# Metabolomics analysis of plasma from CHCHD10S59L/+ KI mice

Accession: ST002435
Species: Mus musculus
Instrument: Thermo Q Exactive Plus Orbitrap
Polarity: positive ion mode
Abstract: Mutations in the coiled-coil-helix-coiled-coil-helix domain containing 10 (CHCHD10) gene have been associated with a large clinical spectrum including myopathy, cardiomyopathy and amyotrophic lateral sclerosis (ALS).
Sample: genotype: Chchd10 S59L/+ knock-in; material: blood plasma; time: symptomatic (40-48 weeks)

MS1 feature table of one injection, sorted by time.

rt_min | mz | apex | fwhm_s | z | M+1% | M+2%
4.08 | 184.064 | 5.0e5 | 6 | - | - | -
4.08 | 158.045 | 4.6e5 | 6 | - | - | -
4.08 | 449.246 | 2.9e5 | 21 | - | - | -
4.08 | 175.072 | 6.2e5 | 5 | 1 | 9 | -
4.11 | 404.238 | 4.4e5 | 16 | - | - | -
4.12 | 402.214 | 1.0e6 | 5 | 1 | 25 | -
4.12 | 240.179 | 4.0e5 | 9 | - | - | -
4.12 | 342.140 | 2.6e5 | 3 | - | - | -
4.13 | 448.256 | 5.4e5 | 15 | - | - | -
4.13 | 448.244 | 8.4e5 | 21 | - | - | -
4.14 | 114.092 | 5.8e5 | 9 | 1 | 8 | -
4.16 | 112.076 | 5.5e5 | 24 | - | - | -
4.16 | 269.115 | 3.2e5 | 11 | 1 | 16 | -
4.19 | 219.098 | 6.0e5 | 5 | - | - | -
4.21 | 258.171 | 1.5e6 | 8 | 1 | 14 | -
4.21 | 86.061 | 9.8e5 | 18 | 1 | 6 | -
4.23 | 276.099 | 3.0e5 | 8 | - | - | -
4.23 | 83.061 | 1.5e6 | 84 | - | - | -
4.24 | 211.069 | 1.2e6 | 6 | - | - | -
4.24 | 84.045 | 9.1e5 | 7 | 1 | 5 | -
4.24 | 234.145 | 5.6e5 | 6 | 1 | 12 | -
4.24 | 171.077 | 5.5e5 | 6 | - | - | -
4.24 | 129.066 | 3.8e5 | 7 | - | - | -
4.24 | 172.061 | 2.1e6 | 6 | - | - | -
4.28 | 435.252 | 6.1e5 | 12 | - | - | -
4.29 | 418.158 | 3.4e5 | 9 | 1 | 23 | -
4.31 | 197.054 | 4.0e5 | 7 | 1 | 10 | -
4.32 | 257.095 | 7.6e5 | 7 | - | - | -
4.32 | 195.058 | 2.8e5 | 7 | - | - | -
4.33 | 214.119 | 2.6e5 | 6 | - | - | -
4.34 | 175.072 | 7.2e5 | 10 | - | - | -
4.34 | 220.130 | 2.6e5 | 8 | - | - | -
4.35 | 342.141 | 6.6e5 | 2 | 1 | 12 | -
4.35 | 364.123 | 3.1e5 | 2 | - | - | -
4.36 | 316.188 | 1.7e6 | 6 | - | - | -
4.36 | 300.291 | 1.0e6 | 13 | 1 | 19 | -
4.37 | 252.079 | 3.4e5 | 7 | 1 | 14 | -
4.39 | 74.061 | 7.3e5 | 31 | - | - | -
4.39 | 317.191 | 2.9e5 | 5 | - | - | -
4.39 | 323.234 | 7.8e5 | 14 | 1 | 22 | -
4.39 | 229.228 | 6.3e5 | 14 | 1 | 18 | -
4.43 | 322.222 | 2.8e5 | 6 | 1 | 10 | -
4.44 | 221.111 | 4.1e5 | 12 | - | - | -
4.44 | 148.043 | 5.9e5 | 27 | - | - | -
4.45 | 321.218 | 1.4e6 | 7 | - | - | -
4.49 | 381.081 | 3.5e5 | 9 | - | - | -
4.50 | 432.233 | 2.1e6 | 16 | 1 | 26 | -
4.50 | 365.107 | 1.8e6 | 22 | 1 | 14 | 3
4.50 | 243.171 | 8.7e5 | 35 | 1 | 14 | -
4.52 | 325.114 | 3.0e5 | 22 | - | - | -
4.52 | 323.164 | 9.3e5 | 9 | - | - | -
4.54 | 383.255 | 3.8e5 | 9 | - | - | -
4.55 | 348.266 | 6.0e5 | 9 | 1 | 20 | -
4.59 | 70.066 | 6.7e5 | 30 | - | - | -
4.61 | 420.233 | 1.0e6 | 12 | 1 | 25 | -
4.61 | 72.082 | 8.0e5 | 34 | - | - | -
4.63 | 112.076 | 6.2e5 | 27 | - | - | -
4.63 | 303.072 | 4.6e5 | 8 | 1 | 16 | -
4.63 | 173.071 | 3.5e5 | 11 | - | - | -
4.63 | 127.039 | 2.8e5 | 8 | - | - | -
4.66 | 70.066 | 6.2e5 | 4 | - | - | -
4.66 | 74.061 | 6.4e5 | 4 | - | - | -
4.66 | 502.070 | 3.1e5 | 7 | - | - | -
4.66 | 454.390 | 2.7e5 | 7 | 1 | 36 | -
4.67 | 503.062 | 4.3e5 | 8 | 1 | 15 | -
4.68 | 626.083 | 1.9e6 | 10 | - | - | -
4.68 | 376.052 | 1.2e6 | 8 | - | - | -
4.68 | 148.043 | 4.4e5 | 6 | - | - | -
4.68 | 813.607 | 2.9e5 | 9 | - | - | -
4.68 | 110.008 | 2.6e5 | 8 | - | - | -
4.69 | 127.022 | 1.4e6 | 8 | - | - | -
4.69 | 127.019 | 5.8e5 | 8 | - | - | -
4.69 | 520.334 | 5.4e5 | 8 | 1 | 32 | -
4.69 | 132.066 | 3.4e5 | 51 | - | - | -
4.69 | 128.027 | 1.0e6 | 8 | - | - | -
4.69 | 751.099 | 8.1e5 | 10 | 1 | 42 | 30
4.69 | 60.045 | 5.3e5 | 5 | - | - | -
4.69 | 448.343 | 3.5e5 | 9 | - | - | -
4.69 | 252.041 | 3.2e5 | 7 | - | - | -
4.69 | 253.033 | 7.4e5 | 7 | - | - | -
4.69 | 628.078 | 4.1e5 | 10 | - | - | -
4.70 | 60.057 | 4.0e5 | 8 | - | - | -
4.70 | 627.084 | 3.4e5 | 10 | - | - | -
4.71 | 126.060 | 3.9e5 | 2 | - | - | -
4.71 | 688.591 | 3.7e5 | 8 | - | - | -
4.72 | 60.045 | 4.7e5 | 78 | - | - | -
4.73 | 125.984 | 2.6e5 | 3 | - | - | -
4.74 | 168.044 | 6.7e5 | 8 | - | - | -
4.74 | 70.066 | 5.4e5 | 2 | - | - | -
4.74 | 74.061 | 6.9e5 | 3 | - | - | -
4.76 | 142.087 | 3.4e5 | 8 | - | - | -
4.77 | 148.043 | 2.9e5 | 3 | - | - | -
4.77 | 446.249 | 2.9e5 | 7 | 1 | 30 | -
4.77 | 273.262 | 2.8e5 | 11 | - | - | -
4.79 | 303.949 | 2.8e5 | 21 | - | - | -
4.79 | 272.259 | 1.6e6 | 10 | - | - | -
4.80 | 773.081 | 2.6e5 | 11 | 1 | 27 | 38
4.82 | 221.093 | 4.5e5 | 7 | 1 | 14 | -
4.82 | 428.375 | 1.1e6 | 8 | 1 | 29 | 5
4.85 | 427.363 | 1.6e6 | 8 | - | - | -
